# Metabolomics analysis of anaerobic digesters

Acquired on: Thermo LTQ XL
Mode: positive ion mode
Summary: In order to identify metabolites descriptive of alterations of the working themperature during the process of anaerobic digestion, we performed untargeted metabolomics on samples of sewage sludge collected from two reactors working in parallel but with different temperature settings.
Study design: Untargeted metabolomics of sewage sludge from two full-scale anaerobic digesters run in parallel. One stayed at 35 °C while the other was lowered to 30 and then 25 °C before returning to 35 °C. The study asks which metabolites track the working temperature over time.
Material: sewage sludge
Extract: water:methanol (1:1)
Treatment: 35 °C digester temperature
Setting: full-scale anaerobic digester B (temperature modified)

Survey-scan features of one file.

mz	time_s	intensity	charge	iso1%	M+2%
105.042	478	1.0e4	-	-	-
419.276	478	8.9e3	-	-	-
304.248	478	8.5e3	-	-	-
165.109	479	3.7e5	-	-	-
247.144	479	1.7e4	-	-	-
326.067	479	1.6e4	-	-	-
81.044	479	1.1e4	-	-	-
251.070	479	1.0e4	-	-	-
345.169	479	8.8e3	-	-	-
740.464	479	3.3e4	1	50	-
180.978	479	1.0e4	-	-	-
733.362	479	9.4e3	-	-	-
712.432	480	1.6e4	-	-	-
382.028	480	8.4e3	-	-	-
392.748	481	1.8e4	-	-	-
403.739	481	1.3e4	-	-	-
265.154	482	1.5e4	-	-	-
401.261	483	9.9e4	2	39	-
411.726	483	3.4e4	-	-	-
164.103	483	3.1e4	-	-	-
263.142	483	2.0e4	-	-	-
329.153	483	1.5e4	-	-	-
289.113	484	1.8e4	-	-	-
164.140	484	1.0e4	-	-	-
422.191	484	8.6e3	-	-	-
325.072	485	2.2e4	-	-	-
784.490	485	1.8e4	-	-	-
160.108	485	1.0e4	-	-	-
286.106	486	2.6e4	-	-	-
393.250	486	9.5e3	-	-	-
380.300	486	9.4e3	-	-	-
412.228	487	1.4e4	-	-	-
378.242	487	9.0e3	-	-	-
172.152	487	8.7e3	-	-	-
267.170	488	1.9e4	-	-	-
442.326	488	9.4e3	-	-	-
245.186	488	1.9e5	1	13	-
180.138	488	1.4e4	-	-	-
95.060	488	1.4e4	-	-	-
178.122	488	1.2e4	-	-	-
